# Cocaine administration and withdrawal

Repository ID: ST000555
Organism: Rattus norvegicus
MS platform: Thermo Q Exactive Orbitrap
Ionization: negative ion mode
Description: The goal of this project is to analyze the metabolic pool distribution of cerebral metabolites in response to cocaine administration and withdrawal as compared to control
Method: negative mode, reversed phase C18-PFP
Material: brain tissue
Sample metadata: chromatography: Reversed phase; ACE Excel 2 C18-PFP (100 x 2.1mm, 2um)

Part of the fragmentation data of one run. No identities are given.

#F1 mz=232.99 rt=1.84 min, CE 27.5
x=80.94 y=4; x=96.97 y=3; x=152.99 y=100; x=154.03 y=8

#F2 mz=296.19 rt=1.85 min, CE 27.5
x=132.98 y=9; x=149.92 y=100; x=150.90 y=6; x=163.99 y=9; x=190.91 y=3; x=206.06 y=10; x=264.14 y=6; x=278.01 y=4

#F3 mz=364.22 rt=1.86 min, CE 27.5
x=217.11 y=2; x=277.06 y=100; x=278.17 y=9

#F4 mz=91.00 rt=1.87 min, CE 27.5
x=59.02 y=5; x=70.86 y=9; x=88.99 y=3; x=90.92 y=100

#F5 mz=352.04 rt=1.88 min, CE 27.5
x=308.04 y=100; x=333.94 y=5

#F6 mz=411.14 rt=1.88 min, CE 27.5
x=127.98 y=100; x=133.97 y=81; x=281.09 y=3; x=281.95 y=16; x=367.27 y=2; x=392.15 y=3; x=393.20 y=3; x=393.92 y=2

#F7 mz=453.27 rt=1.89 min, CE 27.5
x=187.00 y=2; x=194.95 y=2; x=213.02 y=5; x=220.95 y=11; x=222.10 y=2; x=231.03 y=100; x=232.06 y=5; x=274.14 y=3; x=337.19 y=10; x=338.17 y=2; x=342.99 y=3; x=372.10 y=2; x=409.15 y=3; x=410.13 y=3; x=415.89 y=4; x=433.97 y=9; x=435.07 y=16; x=436.21 y=4

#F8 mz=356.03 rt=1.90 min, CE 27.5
x=193.99 y=100; x=284.06 y=5; x=310.97 y=3; x=312.12 y=33

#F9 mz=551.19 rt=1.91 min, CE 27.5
x=389.20 y=100; x=390.23 y=16; x=431.18 y=3; x=453.30 y=7

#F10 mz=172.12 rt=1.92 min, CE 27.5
x=154.19 y=100; x=172.03 y=20

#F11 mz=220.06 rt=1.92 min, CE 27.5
x=128.02 y=31; x=128.97 y=2; x=148.02 y=6; x=172.00 y=100; x=173.05 y=3; x=174.99 y=11; x=176.00 y=20

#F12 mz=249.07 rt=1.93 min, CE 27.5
x=134.96 y=100; x=191.02 y=2

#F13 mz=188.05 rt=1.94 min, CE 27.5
x=99.99 y=9; x=116.03 y=27; x=126.04 y=6; x=143.18 y=6; x=144.01 y=100; x=169.98 y=5; x=188.02 y=10

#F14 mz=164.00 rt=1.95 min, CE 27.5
x=71.91 y=2; x=147.00 y=100; x=164.02 y=50

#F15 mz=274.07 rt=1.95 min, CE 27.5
x=192.09 y=6; x=194.04 y=100; x=195.13 y=4

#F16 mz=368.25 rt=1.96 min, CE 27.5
x=147.04 y=16; x=164.08 y=100; x=165.11 y=9; x=206.01 y=3; x=240.98 y=4; x=259.10 y=5; x=260.86 y=3; x=287.19 y=10; x=307.11 y=3; x=323.04 y=5; x=324.12 y=7; x=324.95 y=3; x=341.31 y=3; x=349.11 y=4; x=350.13 y=6; x=351.15 y=8; x=352.12 y=3; x=360.83 y=3

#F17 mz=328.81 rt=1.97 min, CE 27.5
x=164.08 y=100; x=284.08 y=4

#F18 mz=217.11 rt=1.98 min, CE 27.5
x=80.00 y=7; x=80.92 y=16; x=96.88 y=3; x=136.99 y=100; x=138.07 y=6; x=217.07 y=10

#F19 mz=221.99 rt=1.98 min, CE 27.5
x=178.13 y=100

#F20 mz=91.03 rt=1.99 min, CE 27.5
x=58.96 y=8; x=70.98 y=9; x=88.87 y=4; x=91.01 y=100

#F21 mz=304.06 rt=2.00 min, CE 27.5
x=222.06 y=21; x=224.01 y=100; x=225.05 y=12

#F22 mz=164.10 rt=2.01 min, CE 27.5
x=71.94 y=3; x=120.88 y=4; x=136.98 y=10; x=146.99 y=100; x=147.95 y=9; x=148.95 y=6; x=164.00 y=19

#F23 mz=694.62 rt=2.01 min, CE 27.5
x=426.29 y=2; x=499.14 y=5; x=561.13 y=8; x=573.70 y=2; x=574.51 y=4; x=583.06 y=53; x=583.88 y=12; x=648.77 y=2; x=663.52 y=28; x=664.45 y=9; x=670.47 y=6; x=671.28 y=5; x=676.66 y=29; x=677.49 y=5; x=679.65 y=3; x=685.45 y=100; x=686.37 y=6

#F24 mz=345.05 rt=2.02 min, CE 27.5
x=263.07 y=20; x=264.18 y=4; x=265.09 y=100; x=266.14 y=13

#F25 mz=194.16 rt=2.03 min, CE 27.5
x=120.99 y=18; x=122.99 y=2; x=129.06 y=5; x=135.11 y=2; x=137.06 y=3; x=148.90 y=100; x=149.91 y=4; x=151.10 y=8; x=152.04 y=2; x=163.96 y=4; x=166.18 y=10; x=177.08 y=3; x=179.03 y=20; x=180.15 y=3; x=194.02 y=49

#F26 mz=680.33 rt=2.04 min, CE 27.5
x=194.07 y=4; x=221.09 y=5; x=305.23 y=3; x=323.17 y=2; x=383.27 y=11; x=407.21 y=17; x=425.15 y=13; x=426.15 y=3; x=460.41 y=3; x=485.17 y=100; x=486.19 y=12; x=620.04 y=3; x=636.33 y=6; x=637.31 y=4; x=658.06 y=3; x=661.10 y=3; x=662.21 y=3; x=663.25 y=3

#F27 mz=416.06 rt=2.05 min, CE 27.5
x=205.26 y=2; x=205.95 y=5; x=223.07 y=16; x=292.07 y=100; x=336.16 y=51; x=343.13 y=2; x=354.14 y=8; x=355.14 y=7; x=372.11 y=12; x=381.20 y=6; x=398.02 y=19; x=399.18 y=40

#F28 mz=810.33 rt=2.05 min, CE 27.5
x=254.15 y=10; x=272.09 y=45; x=273.13 y=3; x=455.39 y=3; x=457.16 y=100; x=458.10 y=18; x=537.17 y=17; x=538.21 y=6; x=619.20 y=3; x=648.10 y=6; x=681.22 y=2; x=792.14 y=18; x=793.16 y=6

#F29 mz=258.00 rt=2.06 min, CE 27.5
x=79.90 y=2; x=80.99 y=8; x=178.02 y=100; x=179.13 y=10

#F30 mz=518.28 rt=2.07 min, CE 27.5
x=194.04 y=100; x=195.06 y=4

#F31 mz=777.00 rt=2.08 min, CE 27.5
x=257.95 y=100; x=518.13 y=4; x=540.13 y=4

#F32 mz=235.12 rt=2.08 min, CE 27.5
x=73.99 y=9; x=159.94 y=100; x=161.03 y=10; x=190.98 y=52; x=192.13 y=4; x=216.88 y=2; x=220.25 y=3

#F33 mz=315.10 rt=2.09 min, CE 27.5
x=123.01 y=4; x=152.95 y=100; x=270.14 y=7; x=271.12 y=3

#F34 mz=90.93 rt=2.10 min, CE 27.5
x=58.86 y=4; x=70.99 y=8; x=89.01 y=4; x=90.92 y=100

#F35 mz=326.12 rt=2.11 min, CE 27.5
x=161.05 y=3; x=164.03 y=15; x=206.08 y=2; x=236.00 y=100; x=266.00 y=7; x=278.01 y=48; x=307.90 y=4

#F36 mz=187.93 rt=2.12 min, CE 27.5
x=144.11 y=100

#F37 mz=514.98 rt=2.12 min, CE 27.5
x=143.95 y=2; x=164.04 y=5; x=188.03 y=100; x=236.14 y=11; x=278.08 y=4; x=326.15 y=71

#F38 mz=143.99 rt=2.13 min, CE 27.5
x=143.94 y=100

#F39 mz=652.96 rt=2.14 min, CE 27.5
x=236.07 y=20; x=278.06 y=9; x=326.01 y=100

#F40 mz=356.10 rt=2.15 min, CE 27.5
x=194.07 y=100

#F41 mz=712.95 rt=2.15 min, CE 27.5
x=356.06 y=100

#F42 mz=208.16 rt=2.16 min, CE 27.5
x=119.01 y=4; x=120.02 y=19; x=121.00 y=9; x=145.00 y=4; x=146.06 y=7; x=164.01 y=100; x=189.03 y=3; x=190.17 y=7

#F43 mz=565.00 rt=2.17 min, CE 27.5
x=194.06 y=5; x=356.06 y=100

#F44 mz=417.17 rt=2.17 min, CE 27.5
x=207.26 y=6; x=208.18 y=100

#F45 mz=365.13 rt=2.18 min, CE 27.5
x=203.05 y=20; x=245.19 y=2; x=275.02 y=100; x=287.09 y=3; x=305.09 y=8; x=317.02 y=32; x=347.09 y=5

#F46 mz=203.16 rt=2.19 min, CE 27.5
x=115.99 y=29; x=141.97 y=13; x=158.00 y=27; x=159.00 y=100; x=160.06 y=8; x=173.02 y=3; x=186.00 y=42

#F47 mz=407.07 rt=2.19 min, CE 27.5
x=203.13 y=100

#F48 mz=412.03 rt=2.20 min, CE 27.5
x=203.06 y=100; x=204.07 y=3; x=206.99 y=40; x=208.04 y=62

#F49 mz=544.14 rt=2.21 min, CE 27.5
x=203.02 y=100

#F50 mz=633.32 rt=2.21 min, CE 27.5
x=429.17 y=100; x=430.24 y=30

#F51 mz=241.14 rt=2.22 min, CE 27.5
x=197.08 y=100; x=198.14 y=12

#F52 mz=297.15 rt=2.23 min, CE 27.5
x=143.97 y=51; x=145.00 y=6; x=146.03 y=5; x=191.14 y=2; x=214.95 y=10; x=217.04 y=100; x=218.11 y=12; x=233.05 y=32; x=233.97 y=3; x=270.03 y=2; x=279.10 y=4; x=280.90 y=7

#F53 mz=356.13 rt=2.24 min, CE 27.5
x=194.04 y=100

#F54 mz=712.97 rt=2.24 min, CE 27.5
x=355.58 y=16; x=356.25 y=100

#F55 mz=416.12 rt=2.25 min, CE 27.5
x=223.03 y=2; x=372.19 y=3; x=373.22 y=7; x=398.24 y=9; x=399.07 y=100

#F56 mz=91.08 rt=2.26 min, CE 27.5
x=59.03 y=6; x=70.91 y=9; x=88.93 y=3; x=90.99 y=100

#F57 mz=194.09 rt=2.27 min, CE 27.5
x=122.87 y=100; x=123.96 y=8; x=135.01 y=21; x=194.06 y=48

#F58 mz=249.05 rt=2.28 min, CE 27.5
x=73.97 y=3; x=113.02 y=4; x=130.97 y=100; x=174.01 y=8; x=205.10 y=3

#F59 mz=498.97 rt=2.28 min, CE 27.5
x=249.08 y=100

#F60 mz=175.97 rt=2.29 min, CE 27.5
x=85.00 y=1; x=131.04 y=1; x=133.15 y=1; x=146.93 y=1; x=148.05 y=8; x=149.03 y=1; x=156.84 y=2; x=175.94 y=100

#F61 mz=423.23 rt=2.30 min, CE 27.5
x=217.10 y=100; x=218.15 y=12; x=249.09 y=2; x=261.04 y=8; x=379.08 y=34; x=380.22 y=5

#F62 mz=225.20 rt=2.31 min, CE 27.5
x=80.92 y=16; x=82.94 y=100; x=83.83 y=3; x=125.02 y=9; x=143.07 y=21; x=153.06 y=3; x=180.11 y=3; x=181.05 y=12; x=192.32 y=3; x=207.04 y=72; x=208.08 y=12; x=209.12 y=8

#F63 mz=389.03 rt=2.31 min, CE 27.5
x=194.02 y=100

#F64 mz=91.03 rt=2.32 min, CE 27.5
x=58.94 y=6; x=70.88 y=9; x=88.98 y=3; x=90.90 y=100

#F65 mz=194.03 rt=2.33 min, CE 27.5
x=122.92 y=100; x=134.98 y=21; x=194.02 y=90

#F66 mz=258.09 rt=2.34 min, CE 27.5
x=178.07 y=4; x=198.90 y=100

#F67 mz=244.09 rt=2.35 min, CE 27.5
x=112.10 y=3; x=173.09 y=5; x=183.08 y=6; x=187.92 y=3; x=189.07 y=2; x=199.30 y=5; x=200.01 y=15; x=201.09 y=6; x=201.99 y=2; x=214.48 y=8; x=215.27 y=18; x=215.96 y=100; x=217.10 y=17; x=225.06 y=8; x=226.19 y=2; x=227.42 y=6; x=241.95 y=5; x=244.01 y=11

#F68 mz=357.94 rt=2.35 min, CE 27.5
x=122.04 y=100; x=195.18 y=4; x=313.03 y=4; x=314.13 y=3; x=339.15 y=4; x=340.14 y=3

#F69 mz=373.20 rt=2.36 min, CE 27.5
x=149.02 y=100; x=150.04 y=3; x=206.02 y=3; x=223.11 y=76; x=224.03 y=5; x=284.19 y=2; x=285.06 y=11; x=299.22 y=5; x=311.10 y=13; x=312.15 y=5; x=328.33 y=8; x=329.19 y=3; x=340.11 y=5; x=342.13 y=2; x=354.34 y=3; x=355.17 y=43; x=356.13 y=30; x=357.18 y=3

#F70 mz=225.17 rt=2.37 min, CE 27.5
x=80.98 y=16; x=82.94 y=100; x=84.01 y=4; x=124.94 y=9; x=126.02 y=3; x=129.97 y=3; x=143.08 y=26; x=181.08 y=7; x=181.99 y=3; x=207.09 y=55; x=208.20 y=6; x=209.16 y=14; x=209.92 y=2

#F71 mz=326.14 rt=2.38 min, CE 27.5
x=282.06 y=100; x=283.13 y=9

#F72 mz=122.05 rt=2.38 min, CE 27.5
x=77.05 y=1; x=77.95 y=10; x=121.94 y=100

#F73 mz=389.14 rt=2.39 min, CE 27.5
x=215.16 y=3; x=233.05 y=25; x=234.07 y=5; x=245.20 y=5; x=248.08 y=4; x=263.18 y=23; x=264.29 y=3; x=265.17 y=9; x=277.10 y=14; x=278.17 y=3; x=289.14 y=10; x=290.18 y=3; x=307.11 y=85; x=308.12 y=16; x=309.17 y=100; x=310.25 y=20; x=344.15 y=2; x=374.00 y=4

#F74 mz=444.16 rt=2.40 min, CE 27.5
x=189.98 y=3; x=191.98 y=21; x=207.08 y=11; x=283.20 y=4; x=383.13 y=30; x=400.16 y=100; x=401.31 y=3; x=427.07 y=65
